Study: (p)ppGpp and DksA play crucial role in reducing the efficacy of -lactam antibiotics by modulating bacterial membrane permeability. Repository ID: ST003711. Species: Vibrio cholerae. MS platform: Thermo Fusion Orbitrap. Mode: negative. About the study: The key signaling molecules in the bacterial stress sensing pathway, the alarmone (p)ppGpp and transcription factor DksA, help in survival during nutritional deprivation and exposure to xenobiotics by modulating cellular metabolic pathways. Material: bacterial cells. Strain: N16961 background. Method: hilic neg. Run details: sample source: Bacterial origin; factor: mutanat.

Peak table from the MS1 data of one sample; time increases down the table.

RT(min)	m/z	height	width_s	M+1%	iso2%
16.59	91.003	1.1e4	265	-	-
16.59	151.061	9.2e3	303	-	-
16.62	362.820	8.3e3	319	-	-
16.62	134.944	7.6e3	51	-	-
16.62	312.849	4.8e3	85	-	-
16.65	192.959	1.6e4	410	-	-
16.65	624.747	4.3e3	73	-	-
16.68	153.030	6.3e3	225	-	-
16.68	484.842	6.3e3	258	-	-
16.68	410.910	4.8e3	115	-	-
16.68	352.868	4.7e3	239	-	-
16.68	112.051	4.5e3	16	-	-
16.71	127.001	3.9e4	19	-	-
16.71	115.040	3.7e4	61	-	-
16.71	134.047	3.4e4	16	-	-
16.71	394.878	8.2e3	208	-	-
16.71	221.150	4.6e3	54	-	-
16.71	532.842	4.5e3	19	-	-
16.74	132.982	1.2e4	449	-	-
16.74	272.970	5.1e3	50	-	-
16.74	330.880	5.0e3	63	-	-
16.77	163.040	6.5e3	237	-	-
16.80	299.007	5.4e3	197	-	-
16.80	590.832	5.0e3	18	-	-
16.80	155.046	4.6e3	223	-	-
16.83	99.009	8.6e3	228	-	-
16.83	336.778	4.8e3	73	-	-
16.83	111.009	4.8e3	76	-	-
16.83	135.031	4.4e3	31	-	-
16.86	317.220	1.5e4	54	-	-
16.86	336.888	5.2e3	146	-	-
16.86	158.082	5.0e3	199	-	-
16.89	143.071	3.6e4	57	-	-
16.89	257.198	1.1e4	61	-	-
16.91	163.076	4.6e3	52	-	-
16.94	157.052	4.7e3	26	-	-
17.00	75.009	4.6e4	21	-	-
17.00	221.067	5.0e3	78	-	-
17.03	98.967	5.0e4	42	-	-
17.03	174.992	3.9e4	560	-	-
17.03	157.087	3.7e4	356	-	-
17.03	171.103	3.5e4	113	-	-
17.03	127.001	3.4e4	14	-	-
17.03	85.004	8.2e3	26	-	-
17.03	139.040	4.3e3	23	-	-
17.06	134.047	3.5e4	42	-	-
17.06	295.172	1.7e4	56	-	-
17.12	291.028	7.2e3	54	-	-
17.12	133.950	4.5e3	127	-	-
17.18	145.050	6.1e3	351	-	-
17.18	170.902	5.2e3	106	-	-
17.21	290.936	5.2e3	116	-	-
17.21	348.786	4.5e3	22	-	-
17.21	136.923	4.4e3	47	-	-
17.26	434.865	6.1e3	17	-	-
17.26	428.857	5.0e3	176	-	-
17.26	211.134	4.7e3	27	-	-
17.29	105.019	2.8e4	94	-	-
17.29	468.868	5.9e3	153	-	-
17.29	123.020	4.5e3	55	-	-
17.32	400.758	4.6e3	54	-	-
17.35	116.972	5.6e4	21	-	-
17.35	115.040	3.4e4	7	-	-
17.35	360.823	9.7e3	61	-	-
17.38	114.056	5.3e3	137	-	-
17.38	330.898	4.6e3	427	-	-
17.38	522.779	4.5e3	80	-	-
17.38	99.045	4.4e3	38	-	-
17.40	288.888	1.1e4	366	-	-
17.40	378.865	6.1e3	250	-	-
17.40	94.030	5.3e3	101	-	-
17.40	254.891	4.7e3	108	-	-
17.46	166.994	4.9e3	49	-	-
17.49	212.874	4.4e3	82	-	-
17.49	556.887	4.3e3	42	-	-
17.55	75.009	5.3e4	33	-	-
17.55	127.001	3.8e4	29	-	-
17.55	98.025	3.3e4	213	-	-
17.55	72.993	1.3e4	214	-	-
17.55	131.071	1.1e4	567	-	-
17.55	372.813	4.7e3	85	-	-
17.58	164.035	4.7e3	87	-	-
17.61	98.967	4.6e4	15	-	-
17.61	129.056	3.8e4	74	-	-
17.61	490.774	4.5e3	67	-	-
17.66	225.186	5.6e3	127	-	-
17.69	134.047	3.5e4	14	-	-
17.69	176.936	5.2e3	191	-	-
17.72	98.967	5.0e4	17	-	-
17.72	115.040	3.6e4	21	-	-
17.72	532.842	6.1e3	28	-	-
17.75	75.009	5.0e4	10	-	-
17.78	312.933	8.2e3	251	-	-
17.78	150.948	4.8e3	81	-	-
17.81	115.040	3.8e4	16	-	-
17.81	272.970	6.3e3	23	-	-
17.81	223.020	5.2e3	143	-	-
17.87	506.889	7.0e3	161	-	-
17.90	171.066	7.6e3	118	-	-
17.92	99.020	5.2e3	220	-	-
17.92	336.778	4.7e3	40	-	-
17.92	213.186	4.6e3	69	-	-
17.92	330.880	4.4e3	28	-	-
17.95	100.004	7.8e3	227	-	-
17.95	172.106	5.4e3	134	-	-
18.01	154.947	5.8e3	24	-	-
18.04	127.001	3.7e4	19	-	-
18.04	220.996	4.3e3	14	-	-
18.07	530.850	5.0e3	28	-	-
18.07	662.767	4.8e3	96	-	-
18.07	125.900	4.4e3	35	-	-
18.10	116.972	5.4e4	23	-	-
18.10	103.003	6.0e3	159	-	-
18.10	167.987	4.5e3	48	-	-
18.10	90.028	4.4e3	14	-	-
18.13	98.967	4.8e4	12	-	-
18.13	115.040	3.9e4	42	6	-
18.13	157.087	3.0e4	10	13	-
18.16	75.009	5.5e4	77	-	-
18.19	127.001	3.3e4	8	-	-
18.19	123.028	7.8e3	68	-	-
18.19	141.056	5.8e3	64	-	-
18.19	120.928	4.9e3	137	-	-
18.19	194.906	4.4e3	33	-	-
18.24	98.025	2.9e4	17	-	-
18.27	116.972	5.5e4	14	-	-
18.27	220.147	2.5e4	230	-	-
18.27	87.020	6.7e3	36	-	-
18.27	85.029	5.3e3	130	-	-
18.27	155.071	5.1e3	141	-	-
18.27	173.957	4.5e3	43	-	-
18.27	212.874	4.5e3	70	-	-
18.30	157.994	5.3e4	293	-	-
18.30	670.838	5.7e3	150	-	-
18.30	157.051	5.0e3	47	-	-
18.30	168.103	4.6e3	26	-	-
18.33	532.842	5.9e3	23	-	-
18.36	98.967	4.6e4	16	-	-
18.36	352.997	4.9e3	66	-	-
18.36	492.856	4.7e3	130	-	-
18.39	384.867	1.7e4	491	-	-
18.39	185.082	7.5e3	61	-	-
18.42	328.901	9.5e3	96	-	-
18.45	129.056	3.5e4	21	10	-
18.48	134.047	3.8e4	31	-	-
18.48	184.994	5.8e3	100	-	-
18.54	98.967	4.8e4	9	-	-
18.56	416.841	4.4e3	47	-	-
18.59	127.001	3.7e4	24	-	-
18.59	223.082	7.1e3	112	-	-
18.65	352.945	9.2e3	178	-	-
18.65	420.721	5.5e3	71	-	-
18.65	96.960	4.6e3	126	-	-
18.68	143.071	3.8e4	45	-	-
18.68	310.935	2.5e4	560	-	-
18.71	199.134	1.1e4	230	-	-
18.71	248.869	5.3e3	30	-	-
18.71	132.020	5.0e3	35	-	-
18.74	116.972	5.4e4	9	-	-
18.74	296.919	5.6e3	37	-	-
18.76	201.026	5.5e4	47	-	-
18.76	115.040	3.6e4	21	-	-
18.76	127.015	7.4e3	107	-	-
18.76	410.826	4.9e3	33	-	-
18.76	221.150	4.4e3	35	-	-
18.79	148.061	7.7e3	105	-	-
18.83	490.857	1.1e4	509	-	-
18.83	180.088	6.6e3	345	-	-
18.83	376.964	5.0e3	122	-	-
18.85	264.961	1.4e4	397	-	-
18.88	116.972	5.5e4	19	-	-
18.91	127.001	4.0e4	18	-	-
18.91	129.056	3.7e4	21	-	-
18.91	157.087	3.5e4	115	-	-
18.91	434.865	5.4e3	82	-	-
18.94	101.024	5.8e4	154	-	-
18.94	98.967	5.3e4	16	-	-
18.94	408.912	1.3e4	511	-	-
18.97	136.040	6.9e3	106	-	-
19.00	144.066	6.1e3	95	-	-
19.03	87.009	1.5e4	449	-	-
19.03	112.999	7.3e3	38	-	-
19.09	105.019	3.0e4	124	-	-
19.12	116.035	1.5e4	360	-	-
19.12	221.150	4.3e3	9	-	-
19.15	98.967	5.2e4	16	-	-
19.15	117.056	9.9e3	564	-	-
19.15	103.040	8.2e3	86	-	-
19.15	158.082	4.8e3	100	-	-
19.15	566.770	4.7e3	130	-	-
19.15	242.914	4.6e3	58	-	-
19.18	134.047	3.7e4	32	-	-
19.18	124.040	1.5e4	401	-	-
19.18	114.019	1.4e4	190	-	-
19.18	128.959	4.5e3	84	-	-
19.20	108.902	5.4e4	146	-	-
19.20	116.972	5.3e4	19	-	-
19.20	127.001	3.4e4	120	-	-
19.20	151.051	6.4e3	18	-	-
19.20	213.150	6.4e3	37	-	-
19.23	158.912	3.4e4	76	-	-
19.23	102.019	1.0e4	335	-	-
19.23	110.025	7.6e3	48	-	-
19.23	121.039	6.3e3	148	-	-
19.23	215.033	4.7e3	19	-	-
19.23	227.165	4.4e3	41	-	-
19.26	75.009	4.2e4	21	-	-
19.26	98.025	3.2e4	54	-	-
19.26	180.840	6.9e3	49	-	-
19.26	99.045	4.6e3	96	-	-
19.29	134.047	3.8e4	12	-	-
19.29	229.002	8.3e3	71	-	-
19.32	115.040	3.8e4	18	-	-
19.32	143.071	3.8e4	76	-	-
19.32	277.145	6.0e3	9	-	-
19.32	152.046	5.0e3	48	-	-
19.32	270.208	4.9e3	16	-	-
19.32	72.009	4.4e3	28	-	-
19.35	113.035	1.0e4	27	-	-
19.35	140.986	1.0e4	170	-	-
19.35	362.938	8.4e3	77	-	-
19.35	99.020	5.4e3	27	-	-
19.38	83.025	3.7e4	228	-	-
19.38	167.877	2.0e4	782	-	-
19.38	309.175	1.4e4	9	-	-
19.38	84.009	1.4e4	25	-	-
19.38	137.035	1.2e4	722	-	-
19.38	295.228	7.8e3	14	-	-
19.38	353.201	7.7e3	7	-	-
19.38	172.106	4.7e3	35	-	-
19.41	297.244	2.1e4	16	-	-
19.41	409.146	1.7e4	9	-	-
19.41	421.227	7.9e3	7	-	-
19.41	130.051	7.1e3	92	-	-
19.41	385.101	6.9e3	7	-	-
19.41	127.051	4.3e3	14	-	-
19.44	241.217	3.5e4	11	-	-
19.44	293.180	3.0e4	7	-	-
19.44	160.911	2.6e4	92	-	-
19.44	169.877	1.8e4	184	-	-
19.44	423.162	1.3e4	7	-	-
19.44	271.228	1.0e4	14	-	-
19.44	156.001	9.3e3	188	-	-
19.44	171.874	7.2e3	57	-	-
19.44	112.040	5.5e3	133	-	-
19.44	399.117	5.4e3	9	-	-
19.44	140.035	4.5e3	210	-	-
19.47	134.894	4.1e4	42	-	-
19.47	267.233	1.5e4	9	-	-
19.47	299.259	1.1e4	11	-	-
19.47	82.030	5.6e3	41	-	-
19.47	123.020	5.0e3	93	-	-
19.47	169.062	4.9e3	16	-	-
19.47	164.046	4.5e3	20	-	-
19.50	269.249	4.0e4	12	21	-
19.50	228.005	1.2e4	288	-	-
19.50	97.041	1.1e4	37	-	-
19.50	212.989	7.7e3	175	-	-
19.50	122.036	7.4e3	27	-	-
19.50	139.051	5.2e3	100	-	-
19.50	532.842	4.8e3	53	-	-
19.50	180.041	4.4e3	35	-	-
19.53	116.972	4.9e4	18	-	-
19.53	352.213	2.6e4	16	25	-
19.53	224.166	2.5e4	83	-	-
19.53	328.169	2.3e4	12	-	-
19.53	171.068	1.1e4	16	-	-
19.53	157.052	1.0e4	28	-	-
19.53	240.916	9.1e3	85	-	-
19.53	94.030	5.0e3	65	-	-
19.53	221.067	4.9e3	41	-	-
19.56	172.958	3.1e4	479	-	-
19.56	234.150	2.9e4	11	-	-
19.56	109.041	2.5e4	53	-	-
19.56	222.968	1.6e4	83	-	-
19.56	311.296	1.3e4	14	-	-
19.56	172.063	1.1e4	21	-	-
19.56	235.121	7.6e3	12	-	-
19.56	123.056	6.9e3	138	-	-
19.56	292.192	5.2e3	11	-	-
19.56	148.051	5.2e3	30	-	-
19.56	330.166	4.9e3	12	-	-
19.56	239.060	4.8e3	12	-	-
19.59	220.971	3.4e4	390	-	-
19.59	118.041	1.1e4	48	-	-
19.59	244.961	1.0e4	97	-	-
19.59	221.155	8.7e3	19	-	-
19.59	206.155	6.2e3	12	-	-
19.59	130.041	6.1e3	44	-	-
19.59	121.041	5.7e3	34	-	-
19.59	167.119	5.2e3	21	-	-
19.59	127.076	5.1e3	60	-	-
19.59	144.057	4.7e3	34	-	-
19.62	91.030	2.4e4	64	-	-
19.62	467.244	1.7e4	11	-	-
19.62	338.894	7.6e3	80	-	-
19.62	148.026	7.6e3	39	-	-
19.62	108.020	6.8e3	78	-	-
19.62	105.046	5.8e3	14	-	-
19.62	473.218	5.4e3	41	-	-
19.62	227.983	5.1e3	109	-	-
19.62	96.960	5.0e3	23	-	-
19.62	396.858	4.3e3	32	-	-
19.65	106.041	3.4e4	37	-	-
19.65	92.025	1.3e4	30	-	-
19.65	125.900	1.1e4	44	-	-
19.65	414.359	1.1e4	9	-	-
19.65	136.051	7.1e3	37	-	-
19.65	202.960	6.7e3	121	-	-
19.65	107.025	6.5e3	50	-	-
19.65	86.025	6.3e3	55	-	-
19.65	114.936	5.8e3	57	-	-
19.65	558.892	4.9e3	87	-	-
19.65	534.848	4.5e3	34	-	-
19.65	344.931	4.4e3	43	-	-
19.68	123.902	1.9e4	43	-	-
19.68	167.983	1.5e4	380	-	-
19.68	406.950	1.2e4	20	-	-
19.68	180.840	6.8e3	73	-	-
19.68	404.952	6.8e3	12	-	-
19.68	125.899	6.6e3	44	-	-
19.68	352.919	5.5e3	25	-	-
19.68	124.051	5.1e3	21	-	-
19.68	144.045	4.8e3	43	-	-
19.68	350.922	4.6e3	12	-	-
19.68	148.973	4.6e3	57	-	-
19.68	182.835	4.5e3	9	-	-
19.68	135.031	4.4e3	12	-	-
19.71	380.889	1.0e4	23	-	-
19.71	132.057	7.2e3	64	-	-
19.71	120.057	7.2e3	60	-	-
19.71	460.915	6.9e3	107	-	-
19.71	326.111	6.8e3	62	-	-
19.71	414.851	6.1e3	28	-	-
19.74	168.980	1.2e4	92	-	-
19.74	194.906	7.3e3	58	-	-
19.74	232.979	6.9e3	132	-	-
19.74	416.848	6.2e3	32	-	-
19.74	409.312	5.7e3	18	-	-
19.74	189.089	5.0e3	23	-	-
19.74	468.868	4.5e3	30	-	-
19.77	459.327	1.6e4	16	41	-
19.77	196.994	1.3e4	90	-	-
19.77	566.770	4.9e3	32	-	-
19.77	420.897	4.6e3	87	-	-
19.77	452.818	4.4e3	25	-	-
19.80	98.967	4.9e4	35	-	-
19.80	468.810	9.8e3	58	-	-
19.80	136.991	8.4e3	66	-	-
19.80	519.348	6.5e3	20	-	-
19.80	134.036	5.6e3	44	-	-
19.80	604.782	4.5e3	20	-	-
19.80	405.247	4.4e3	25	-	-
19.82	101.061	3.9e4	34	-	-
19.82	378.228	3.2e4	71	23	35
19.82	436.871	6.9e3	71	-	-
19.82	492.772	6.8e3	60	-	-
19.82	394.905	4.9e3	21	-	-
19.82	274.854	4.6e3	43	-	-
19.82	178.062	4.5e3	44	-	-
19.85	370.833	1.6e4	580	-	-
19.85	394.859	1.4e4	94	-	-
19.85	256.882	1.3e4	87	-	-
19.85	352.868	5.8e3	101	-	-
19.85	194.082	4.4e3	21	-	-
19.88	564.790	9.2e3	71	-	-
19.88	508.802	4.9e3	18	-	-
19.88	328.875	4.6e3	14	-	-
19.91	426.801	8.2e3	71	-	-
19.91	458.800	7.0e3	112	-	-
19.91	590.730	5.8e3	16	-	-
19.91	117.929	4.5e3	23	-	-
19.91	412.826	4.4e3	14	-	-
19.94	270.859	4.2e4	337	-	-
19.94	136.892	2.4e4	119	-	-
19.94	254.891	9.2e3	53	-	-
19.94	530.793	5.0e3	66	-	-
19.94	580.738	4.7e3	71	-	-
19.94	638.723	4.4e3	21	-	-
19.97	280.909	4.4e3	50	-	-
20.00	296.882	1.9e4	83	-	-
20.00	432.815	9.3e3	78	-	-
20.00	460.797	6.8e3	105	-	-
20.00	490.915	5.4e3	14	-	-
20.00	280.888	4.9e3	27	-	-
20.00	624.746	4.3e3	30	-	-
20.03	272.856	2.0e4	117	-	-
20.03	350.870	1.6e4	80	-	-
20.03	484.842	5.5e3	43	-	-
20.03	294.877	4.9e3	41	-	-
20.06	252.893	3.4e4	90	-	-
20.06	142.996	9.1e3	80	-	-
20.06	416.841	8.0e3	44	-	-
20.06	336.888	6.7e3	78	-	-
20.06	514.819	6.0e3	57	-	-
20.06	372.831	4.3e3	41	-	-
20.09	157.123	3.5e4	41	-	-
20.09	318.864	1.2e4	83	-	-
20.09	262.846	1.0e4	221	-	-
20.09	392.797	9.9e3	73	-	-
